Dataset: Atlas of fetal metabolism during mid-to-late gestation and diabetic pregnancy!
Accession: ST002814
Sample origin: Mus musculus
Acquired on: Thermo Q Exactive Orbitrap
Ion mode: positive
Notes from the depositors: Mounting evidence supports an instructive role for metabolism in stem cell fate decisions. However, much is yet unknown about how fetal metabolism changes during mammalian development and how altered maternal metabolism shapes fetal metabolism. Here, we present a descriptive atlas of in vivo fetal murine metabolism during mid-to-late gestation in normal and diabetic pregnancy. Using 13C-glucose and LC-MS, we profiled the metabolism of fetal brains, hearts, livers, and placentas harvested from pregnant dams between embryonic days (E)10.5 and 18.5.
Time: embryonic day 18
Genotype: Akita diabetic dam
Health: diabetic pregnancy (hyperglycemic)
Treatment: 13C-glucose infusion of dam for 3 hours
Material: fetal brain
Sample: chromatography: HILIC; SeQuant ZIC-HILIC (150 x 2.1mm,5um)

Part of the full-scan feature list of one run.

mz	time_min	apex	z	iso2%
334.872	20.12	4.5e3	-	-
100.039	20.12	4.4e3	-	-
218.895	20.18	2.3e4	-	-
250.890	20.18	1.2e4	-	-
212.138	20.18	8.0e3	-	-
434.865	20.18	7.0e3	-	-
212.051	20.24	1.3e4	-	-
212.120	20.24	9.3e3	-	-
438.837	20.24	8.2e3	-	-
400.878	20.24	5.8e3	-	-
91.054	20.24	5.2e3	-	-
232.117	20.24	5.0e3	-	-
232.190	20.30	5.1e3	-	-
276.885	20.30	4.8e3	-	-
288.194	20.30	4.6e3	-	-
205.117	20.30	4.2e3	-	-
164.929	20.35	1.5e4	-	-
422.862	20.35	8.4e3	-	-
321.911	20.35	7.1e3	-	-
212.341	20.35	5.7e3	-	-
175.118	20.35	5.4e3	-	-
113.059	20.35	5.4e3	-	-
172.169	20.35	4.9e3	-	-
206.138	20.35	4.4e3	-	-
212.175	20.42	3.3e4	-	-
212.131	20.42	2.6e4	-	-
184.960	20.42	9.2e3	-	-
144.042	20.42	6.6e3	-	-
330.200	20.42	5.3e3	-	-
271.089	20.42	4.5e3	-	-
168.945	20.47	4.1e4	-	-
212.012	20.47	2.6e4	-	-
208.190	20.47	5.1e3	-	-
212.075	20.53	2.0e4	-	-
212.066	20.53	1.7e4	-	-
212.111	20.53	1.2e4	-	-
188.024	20.53	5.0e3	-	-
122.096	20.53	4.8e3	-	-
255.231	20.53	4.6e3	-	-
212.058	20.58	5.8e4	-	-
140.971	20.58	3.1e4	-	-
206.943	20.58	1.1e4	-	-
406.885	20.58	8.9e3	-	-
129.065	20.58	4.9e3	-	-
212.116	20.64	1.9e4	-	-
308.089	20.64	7.2e3	-	-
358.886	20.64	6.5e3	-	-
213.131	20.64	4.8e3	-	-
112.075	20.64	4.3e3	-	-
163.032	20.71	1.9e4	-	-
228.950	20.71	1.1e4	-	-
180.963	20.71	7.8e3	-	-
384.903	20.71	6.6e3	-	-
223.049	20.71	5.7e3	-	-
331.000	20.71	4.9e3	-	-
262.937	20.76	8.8e3	-	-
250.932	20.76	5.9e3	-	-
335.905	20.76	5.1e3	-	-
99.055	20.76	4.9e3	-	-
100.039	20.76	4.4e3	-	-
142.947	20.82	2.2e4	-	-
145.018	20.82	2.0e4	-	-
212.135	20.82	1.5e4	-	-
183.097	20.82	4.6e3	-	-
220.924	20.82	4.6e3	-	-
400.880	20.82	4.2e3	-	-
212.124	20.88	4.0e4	-	-
137.024	20.93	5.0e3	-	-
396.909	20.93	4.7e3	-	-
218.109	20.93	4.1e3	-	-
165.067	21.05	1.8e4	-	-
306.927	21.05	7.4e3	-	-
187.944	21.05	6.6e3	-	-
264.932	21.05	5.9e3	-	-
220.177	21.05	5.8e3	-	-
211.168	21.05	5.1e3	-	-
239.931	21.05	5.0e3	-	-
198.961	21.11	1.1e4	-	-
245.019	21.11	1.0e4	-	-
423.181	21.11	7.3e3	-	-
298.920	21.11	6.1e3	-	-
241.085	21.17	6.3e3	-	-
116.107	21.17	5.4e3	-	-
354.034	21.17	5.2e3	-	-
362.896	21.22	1.0e4	-	-
224.940	21.22	4.6e3	-	-
162.070	21.28	1.1e4	-	-
165.070	21.28	8.0e3	-	-
81.017	21.28	6.1e3	-	-
453.900	21.28	5.4e3	-	-
161.998	21.28	5.3e3	-	-
206.138	21.28	4.4e3	-	-
328.909	21.28	4.3e3	-	-
200.172	21.34	5.1e3	-	-
538.836	21.34	4.4e3	-	-
143.048	21.40	9.7e3	-	-
134.081	21.40	5.8e3	-	-
260.942	21.40	4.4e3	-	-
171.088	21.40	4.1e3	-	-
212.102	21.46	4.1e4	-	-
296.924	21.46	2.7e4	-	-
274.958	21.46	7.3e3	-	-
259.961	21.46	7.2e3	-	-
240.047	21.46	5.2e3	-	-
138.070	21.46	4.9e3	-	-
275.956	21.46	3.9e3	-	-
273.959	21.51	5.4e4	-	-
199.979	21.51	1.0e4	-	-
216.047	21.51	9.4e3	-	-
159.007	21.51	7.7e3	-	-
278.927	21.51	6.2e3	-	-
294.024	21.51	5.5e3	-	-
370.232	21.51	4.8e3	-	-
223.979	21.51	4.8e3	-	-
214.938	21.51	4.4e3	-	-
219.982	21.57	3.6e4	-	-
142.005	21.57	2.6e4	-	-
178.968	21.57	1.5e4	-	-
196.966	21.57	1.5e4	-	-
281.969	21.57	6.9e3	-	-
452.878	21.57	6.7e3	-	-
224.940	21.57	4.6e3	-	-
300.922	21.63	1.2e4	-	-
216.122	21.63	5.6e3	-	-
193.143	21.63	5.5e3	-	-
277.972	21.63	5.4e3	-	-
205.117	21.63	5.1e3	-	-
299.955	21.63	4.8e3	-	-
445.053	21.63	4.3e3	-	-
212.012	21.69	3.7e4	-	-
212.174	21.69	1.8e4	-	-
382.198	21.69	6.6e3	-	-
437.923	21.69	6.2e3	-	-
187.107	21.69	5.6e3	-	-
198.016	21.69	4.7e3	-	-
371.313	21.69	4.4e3	-	-
99.055	21.69	4.3e3	-	-
179.010	21.69	3.9e3	-	-
219.970	21.74	7.7e3	-	-
419.913	21.74	6.0e3	-	-
159.101	21.74	5.5e3	-	-
188.024	21.74	5.4e3	-	-
120.023	21.81	1.6e4	-	-
359.920	21.81	1.0e4	-	-
201.159	21.81	5.1e3	-	-
304.985	21.81	5.0e3	-	-
180.101	21.81	4.8e3	-	-
284.986	21.81	4.7e3	-	-
130.065	21.81	4.4e3	-	-
396.909	21.81	4.3e3	-	-
195.982	21.86	3.4e4	-	-
173.016	21.86	2.7e4	-	-
218.948	21.86	2.3e4	-	-
251.977	21.86	2.0e4	-	-
215.972	21.86	1.6e4	-	-
222.945	21.86	9.2e3	-	-
239.148	21.86	6.8e3	-	-
218.983	21.86	6.8e3	-	-
100.024	21.86	6.7e3	-	-
217.949	21.86	6.7e3	-	-
437.896	21.86	6.5e3	-	-
221.022	21.86	6.4e3	-	-
258.927	21.86	6.3e3	-	-
217.006	21.86	5.1e3	-	-
108.081	21.86	5.0e3	-	-
134.044	21.86	4.5e3	-	-
203.006	21.92	1.1e4	-	-
277.956	21.92	1.1e4	-	-
260.996	21.92	9.9e3	-	-
223.953	21.92	7.2e3	-	-
254.062	21.92	5.4e3	-	-
341.936	21.92	4.6e3	-	-
91.054	21.92	4.4e3	-	-
163.029	21.97	2.2e4	-	-
156.002	21.97	1.2e4	-	-
174.013	21.97	8.4e3	-	-
282.924	21.97	6.8e3	-	-
124.043	21.97	5.0e3	-	-
197.016	22.03	7.7e4	-	-
174.000	22.03	2.9e4	-	-
274.943	22.03	1.9e4	-	-
95.040	22.03	1.2e4	-	-
157.028	22.03	1.2e4	-	-
325.959	22.03	8.4e3	-	-
142.051	22.03	7.7e3	-	-
140.021	22.03	7.3e3	-	-
271.089	22.03	7.2e3	-	-
294.054	22.03	5.6e3	-	-
122.096	22.03	5.4e3	-	-
352.970	22.03	5.4e3	-	-
182.028	22.03	5.3e3	-	-
171.120	22.03	4.5e3	-	-
119.039	22.09	1.3e5	-	-
97.991	22.09	3.8e4	-	-
198.000	22.09	3.4e4	-	-
274.992	22.09	2.7e4	-	-
340.914	22.09	1.8e4	-	-
201.972	22.09	5.7e3	-	-
304.953	22.09	5.4e3	-	-
154.086	22.09	4.4e3	-	-
